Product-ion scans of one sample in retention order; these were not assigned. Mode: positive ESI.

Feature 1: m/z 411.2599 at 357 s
strong (>30%): 85.037 105.077 107.091 119.092 135.124 143.089 145.106 147.121 157.106 159.122 161.139 185.137 199.153 309.260 355.264 356.266 367.221 409.254

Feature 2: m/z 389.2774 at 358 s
strong (>30%): 145.107 147.122 199.153 213.168 309.261 325.256 353.251 355.267
medium (5-30%): 119.091 133.107 159.122 161.138 215.184 228.053 307.246 326.259 335.240 371.261

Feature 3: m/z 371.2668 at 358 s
strong (>30%): 85.035 145.107 147.121 159.123 199.154 213.168 325.257 355.267
medium (5-30%): 95.091 107.091 119.091 121.107 131.091 133.108 161.137 171.122 173.138 311.221

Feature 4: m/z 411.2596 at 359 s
strong (>30%): 119.091 411.255
medium (5-30%): 95.092 107.091 109.106 121.107 135.086 145.107 149.138 157.105 159.122 161.139 191.181 201.171 355.266 356.270 373.281
weak (<5%): 131.092

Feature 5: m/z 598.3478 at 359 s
strong (>30%): 162.060 190.055 208.065 355.267
medium (5-30%): 163.063 191.058 209.068 356.270
weak (<5%): 146.065 245.159

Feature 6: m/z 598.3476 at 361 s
strong (>30%): 162.060 190.055 208.065 355.266
medium (5-30%): 146.065 163.063 191.058 209.068 356.270
weak (<5%): 245.157 337.257

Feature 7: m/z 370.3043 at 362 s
strong (>30%): 85.035 370.299
medium (5-30%): 93.076 95.091 121.106 135.122 144.108 157.106 191.185 199.150 209.196 268.268 311.226 355.267
weak (<5%): 107.090 119.089 159.123 173.138

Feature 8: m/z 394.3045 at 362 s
strong (>30%): 85.035 394.299
medium (5-30%): 93.076 95.093 105.076 107.090 121.106 133.107 135.122 144.106 145.109 147.121 157.055 183.069 191.184 215.184 333.210 392.284

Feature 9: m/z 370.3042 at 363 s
strong (>30%): 85.035 370.300
medium (5-30%): 86.039 93.075 109.107 121.107 135.123 144.108 145.107 147.124 191.186 213.167 311.226 351.312 355.263
weak (<5%): 97.072 119.090 133.109

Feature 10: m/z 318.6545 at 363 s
strong (>30%): 238.043 256.052 264.022 282.033
medium (5-30%): 107.092 109.106 145.107 147.122 161.137 185.139 202.021 210.049 220.032 228.061 246.011 254.040 283.036 300.042

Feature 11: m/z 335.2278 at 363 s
strong (>30%): 151.080
medium (5-30%): 79.061 93.075 95.092 105.077 123.086 135.087 135.121 152.083 191.112 192.115 199.152 282.035

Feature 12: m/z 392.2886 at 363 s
strong (>30%): 85.035 309.261
medium (5-30%): 91.061 93.076 105.077 109.106 119.092 126.028 133.106 144.107 145.107 147.121 149.138 159.122 199.152 333.207 355.267 392.283

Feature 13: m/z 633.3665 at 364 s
strong (>30%): 633.359
medium (5-30%): 85.035 130.092 144.107 274.115 411.256 563.381
weak (<5%): 93.077 119.090 121.107 122.032 131.092 145.108 164.043 183.070 456.313 472.346 504.316

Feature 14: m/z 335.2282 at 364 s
strong (>30%): 151.081
medium (5-30%): 123.085 135.124 152.085 177.097 191.111
weak (<5%): 192.115 205.127

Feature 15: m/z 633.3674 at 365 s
strong (>30%): 633.359
medium (5-30%): 85.035 130.092 144.108 274.115 411.255 563.376
weak (<5%): 91.061 122.032 131.091 133.107 145.108 148.102 164.042 412.258 456.315 472.344 504.317

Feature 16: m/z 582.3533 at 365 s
strong (>30%): 146.065 174.060 192.070
medium (5-30%): 147.069 162.060 175.063 190.056 193.074 208.065 355.266

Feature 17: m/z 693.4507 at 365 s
strong (>30%): 693.441
medium (5-30%): 621.421
weak (<5%): 131.076 622.424 623.425

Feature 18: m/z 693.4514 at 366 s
strong (>30%): 693.441
medium (5-30%): 621.419
weak (<5%): 131.075 622.425 623.426

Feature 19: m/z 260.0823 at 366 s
strong (>30%): 245.055
medium (5-30%): 175.051 203.044 216.052 230.032 246.059 260.078
weak (<5%): 200.074 204.049 247.053

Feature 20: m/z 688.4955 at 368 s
strong (>30%): 131.075
medium (5-30%): 103.081 117.097 175.139 189.117 247.159 621.420
weak (<5%): 132.079 301.157

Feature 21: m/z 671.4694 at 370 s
strong (>30%): 103.081 131.076
medium (5-30%): 117.096 132.079 175.137 277.219 357.283 358.285 547.224 669.487
weak (<5%): 335.228

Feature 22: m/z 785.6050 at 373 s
strong (>30%): 357.282
medium (5-30%): 339.272 355.266 356.270 358.285 373.277

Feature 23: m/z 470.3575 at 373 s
strong (>30%): 85.034 144.107 277.221 379.250
medium (5-30%): 81.077 93.076 95.091 109.106 121.107 135.122 145.108 147.122 149.138 161.139 259.211 278.224 361.241 447.247

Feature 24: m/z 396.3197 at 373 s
strong (>30%): 85.035 357.284 396.315
medium (5-30%): 81.076 93.075 95.092 107.091 109.106 121.107 133.107 135.123 144.108 147.121 149.139 151.117 161.139 175.152 358.287

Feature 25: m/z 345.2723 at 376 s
strong (>30%): 121.107 135.122 277.222
medium (5-30%): 79.061 93.076 95.091 107.090 109.106 119.091 133.108 147.122 149.140 151.117 161.139 175.154 241.200 259.211 278.226

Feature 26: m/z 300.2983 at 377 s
strong (>30%): 252.273 264.272 282.283
medium (5-30%): 79.061 82.072 93.076 95.091 253.277 283.287
weak (<5%): 81.077 83.092 96.087 265.276

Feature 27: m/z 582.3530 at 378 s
strong (>30%): 146.065 174.060 192.070 355.267
medium (5-30%): 147.068 175.063 193.074 245.159 356.270

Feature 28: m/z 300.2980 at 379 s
strong (>30%): 252.273 264.273 282.283
medium (5-30%): 79.061 81.076 82.072 83.091 93.076 95.092 107.090 121.107 253.277 262.259 265.275 283.287
weak (<5%): 91.061 97.072 97.108

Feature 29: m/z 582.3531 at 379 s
strong (>30%): 146.065 174.060 192.070 355.267
medium (5-30%): 147.069 175.063 193.073 245.158 356.270
weak (<5%): 337.257

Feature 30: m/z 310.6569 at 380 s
strong (>30%): 123.050 238.043 248.028 266.038
medium (5-30%): 145.105 147.121 159.122 186.027 202.023 204.038 220.032 222.048 230.016 239.184 240.060 254.206 267.041 284.048

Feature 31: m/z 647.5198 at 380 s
strong (>30%): 279.236
medium (5-30%): 123.122 243.216 261.226 280.240 297.246 298.248
weak (<5%): 95.092 109.107 137.137

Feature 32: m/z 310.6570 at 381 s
strong (>30%): 238.043 240.059 248.027 266.037
medium (5-30%): 105.076 119.091 123.049 145.106 147.122 159.123 199.153 202.023 204.037 220.032 222.051 230.016 267.039 284.049

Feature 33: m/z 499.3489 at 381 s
strong (>30%): 497.321
medium (5-30%): 126.028 333.243 334.246 461.296 461.797 479.320 497.804
weak (<5%): 123.049 124.045 131.076

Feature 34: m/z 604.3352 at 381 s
strong (>30%): 214.051 413.269 604.326
medium (5-30%): 146.066 192.070 215.055 414.273
weak (<5%): 355.266

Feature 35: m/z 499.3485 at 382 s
strong (>30%): 497.313 497.805
medium (5-30%): 126.026 131.076 333.245 461.295 461.797 462.300
weak (<5%): 123.048 479.309

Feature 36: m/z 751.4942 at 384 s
strong (>30%): 679.461 680.466
medium (5-30%): 131.076

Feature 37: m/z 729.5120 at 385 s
strong (>30%): 131.076
medium (5-30%): 103.081 117.096 132.080 175.137 189.118

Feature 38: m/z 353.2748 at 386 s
strong (>30%): 179.039
medium (5-30%): 119.093 123.051 145.107 197.052 274.098

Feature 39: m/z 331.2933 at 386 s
strong (>30%): 81.077 83.092 95.091 97.071 97.108 107.091 109.107 121.106 123.123 133.106 135.122 147.122 149.138 161.139 163.152 245.231 263.241
medium (5-30%): 137.139

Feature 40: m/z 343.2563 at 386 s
strong (>30%): 293.215
medium (5-30%): 81.076 93.078 95.091 105.075 107.092 109.107 121.105 133.107 135.122 139.117 147.119 167.110 186.223 247.212 265.222 275.205 294.219

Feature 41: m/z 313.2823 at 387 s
strong (>30%): 81.076 83.092 93.077 95.092 97.107 107.091 109.107 119.092 121.107 123.122 133.107 135.123 147.123 149.139 163.153 293.217
medium (5-30%): 69.077 79.062

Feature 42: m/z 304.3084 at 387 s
strong (>30%): 91.060 212.242 304.304
medium (5-30%): 92.064 213.245
weak (<5%): 254.289

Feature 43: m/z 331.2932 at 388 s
strong (>30%): 81.077 83.091 93.076 95.091 97.107 107.092 109.107 119.090 121.107 123.122 133.107 135.122 147.122 149.137 161.138 163.154 245.232 263.241

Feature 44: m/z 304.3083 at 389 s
strong (>30%): 91.060 212.242 304.304
medium (5-30%): 92.063 213.245
weak (<5%): 254.288 284.298

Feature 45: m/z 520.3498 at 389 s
strong (>30%): 184.078
medium (5-30%): 104.113 125.005 185.082 520.343
weak (<5%): 502.332

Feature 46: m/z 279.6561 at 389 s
strong (>30%): 104.113 131.007 149.027 184.078
medium (5-30%): 86.103 107.092 112.997 125.005 136.936 154.947 162.953 172.957 180.961 185.082 190.970 198.973 216.985 228.982

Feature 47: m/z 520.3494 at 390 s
strong (>30%): 184.078
medium (5-30%): 86.103 104.113 125.005 185.081 520.342

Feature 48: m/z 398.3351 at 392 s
strong (>30%): 85.034 398.330
medium (5-30%): 95.091 105.078 107.093 109.109 133.106 135.122 144.108 145.108 147.125 149.137 151.081 161.139 199.152 219.217 339.258 396.350

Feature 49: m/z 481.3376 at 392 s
strong (>30%): 481.331
medium (5-30%): 149.103 397.273 411.329 429.340 463.286 465.302 479.293
weak (<5%): 119.092 135.122 147.122 151.080 163.153 184.075 398.274 412.329 417.312 479.392

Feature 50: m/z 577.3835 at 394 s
strong (>30%): 141.024 257.194 383.334 384.338 401.345
medium (5-30%): 97.071 109.071 159.034 203.148 253.201 258.199 271.210 299.241 365.323 385.342 402.349
weak (<5%): 142.028 149.101

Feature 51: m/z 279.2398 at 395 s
strong (>30%): 81.077 95.092 109.107
medium (5-30%): 67.062 79.061 82.081 93.076 105.075 107.091 109.071 110.112 121.106 123.123 133.107 135.120 147.123 149.028 173.139

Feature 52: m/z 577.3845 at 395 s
strong (>30%): 141.024 383.335
medium (5-30%): 97.071 109.070 147.123 159.034 203.148 253.199 257.195 258.198 271.210 299.240 365.323 384.338 385.341 401.345 402.347
weak (<5%): 185.138

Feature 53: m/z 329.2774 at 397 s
strong (>30%): 81.077 93.075 95.092 107.092 109.107 121.107 139.117 261.225 279.235
medium (5-30%): 69.077 123.122 131.092 133.105 135.123 147.122 149.138 161.138 243.215

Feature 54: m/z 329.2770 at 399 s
strong (>30%): 81.076 93.076 95.091 107.091 109.106 121.107 123.122 135.122 139.117 261.226 279.236
medium (5-30%): 79.061 131.090 133.106 147.123 149.138 161.138 243.215

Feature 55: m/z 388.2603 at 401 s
strong (>30%): 126.027
medium (5-30%): 81.077 85.036 95.091 107.090 108.017 109.105 123.121 127.030 133.106 137.065 149.137 151.078 175.150 263.242
weak (<5%): 121.106 128.023 161.138

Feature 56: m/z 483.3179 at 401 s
strong (>30%): 333.244 481.330
medium (5-30%): 149.101 184.076 189.129 201.170 308.297 309.301 334.246 339.292 411.363 425.226 463.284
weak (<5%): 95.093 151.079 175.118 210.127 480.272

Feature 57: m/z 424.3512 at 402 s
strong (>30%): 85.035
medium (5-30%): 83.092 95.092 109.106 144.107 147.122 149.100 151.081 161.137 263.240
weak (<5%): 81.076 86.037 107.091 121.109 123.121 335.191

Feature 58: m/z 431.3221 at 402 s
strong (>30%): 106.056 145.066 149.102 189.133 280.268
medium (5-30%): 95.091 109.107 116.040 121.107 135.123 147.122 159.119 163.078 233.231 251.244 307.266 395.293 411.365

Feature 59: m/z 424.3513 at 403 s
strong (>30%): 85.035 149.102 424.345
medium (5-30%): 86.039 95.092 109.107 121.107 123.125 144.107 147.122 151.081 175.117 189.133 191.111 335.192 353.203
weak (<5%): 83.092 135.123

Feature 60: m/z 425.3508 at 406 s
strong (>30%): 149.102 189.132
medium (5-30%): 85.035 121.108 150.106 151.081 175.117 201.131 203.149 257.196 425.349
weak (<5%): 133.107 144.108 149.139 187.117 215.149

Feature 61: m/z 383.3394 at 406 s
strong (>30%): 81.076 95.092 107.092 109.107 121.107 131.092 133.107 145.106 147.122 157.107 159.123 161.138 173.138 213.168 365.325
medium (5-30%): 135.122 149.138 199.153

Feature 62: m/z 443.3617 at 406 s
strong (>30%): 149.102 189.132
medium (5-30%): 121.107 135.123 145.106 147.123 149.138 150.105 151.081 165.094 175.116 190.137 191.111 203.147 425.345
weak (<5%): 107.091 123.124

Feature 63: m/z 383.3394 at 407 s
strong (>30%): 81.076 95.091 105.076 107.091 109.107 121.107 131.090 133.107 135.122 145.106 147.123 149.138 157.107 159.122 161.137 365.322
medium (5-30%): 93.076 143.090

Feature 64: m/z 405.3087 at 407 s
strong (>30%): 145.107 309.261 355.266
medium (5-30%): 107.091 121.106 133.106 147.122 149.138 159.123 199.153 201.168 213.168 215.184 227.183 310.265 337.256 356.269 369.281

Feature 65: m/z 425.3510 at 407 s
strong (>30%): 149.101 189.132
medium (5-30%): 85.035 95.091 135.123 145.107 150.104 175.117 190.135 199.151 203.147 309.261 310.264 337.255 355.267 356.270 369.284 425.345

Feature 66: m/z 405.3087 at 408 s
strong (>30%): 145.106 309.261 337.256 355.266
medium (5-30%): 107.091 121.106 147.122 149.138 159.122 161.137 199.153 201.169 213.167 215.184 227.183 310.262 319.244 369.283

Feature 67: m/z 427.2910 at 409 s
strong (>30%): 149.101 189.132
medium (5-30%): 85.034 121.106 135.123 150.105 175.116 190.135 201.134 203.147 424.344 425.344
weak (<5%): 95.091 149.137 151.079 174.110 337.212

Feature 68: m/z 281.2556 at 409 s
strong (>30%): 81.076 83.093 93.075 95.091 107.091 109.107 119.091 121.107 133.106 147.122
medium (5-30%): 97.108 105.076 123.121 135.122 149.138 161.137 163.155 245.230

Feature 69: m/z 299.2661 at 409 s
strong (>30%): 81.076 83.092 93.076 95.092 97.107 107.091 109.107 119.091 121.107 133.106 135.122 147.122 149.137
medium (5-30%): 79.061 105.076 123.122 161.138 163.153

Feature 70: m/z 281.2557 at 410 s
strong (>30%): 81.076 83.092 93.076 95.092 97.107 105.076 107.091 109.107 119.091 121.107 133.107 135.122 147.122
medium (5-30%): 69.077 91.060 123.122 149.138 161.138

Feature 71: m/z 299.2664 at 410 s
strong (>30%): 81.077 83.092 93.076 95.092 97.107 107.091 109.107 119.091 121.107 133.107 135.122 147.122
medium (5-30%): 69.077 105.076 123.122 149.138 161.138 163.153

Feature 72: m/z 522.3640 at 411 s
strong (>30%): 184.078
medium (5-30%): 104.113 125.006 185.081 522.358
weak (<5%): 86.103 504.346

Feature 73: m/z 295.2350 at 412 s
strong (>30%): 81.077 91.061 93.076 95.091 97.071 105.076 107.091 109.106 119.092 121.107 133.107 135.123 149.029 151.117 153.133 161.139 179.147
medium (5-30%): 277.220

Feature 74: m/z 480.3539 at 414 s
strong (>30%): 104.113 125.006 184.079 240.105 480.348
medium (5-30%): 86.103 105.117 124.081 135.121 149.102 165.096 166.066 181.031 185.082 293.277 310.147 355.214 356.154

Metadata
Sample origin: Mus musculus
Acquired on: impact
Treatment: Trypanosoma cruzi infection (CL+Luc)
Extract: 50% methanol
Infection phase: post
Material: feces
Method: LC-MS C18 positive ESI, maXis Impact
Latitude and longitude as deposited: 32.84 N, 117.26 W
Health: Chagas disease (infected)
Time: day 21 post-infection
Tags: Chagas, fecal, Trypanosoma cruzi
Repository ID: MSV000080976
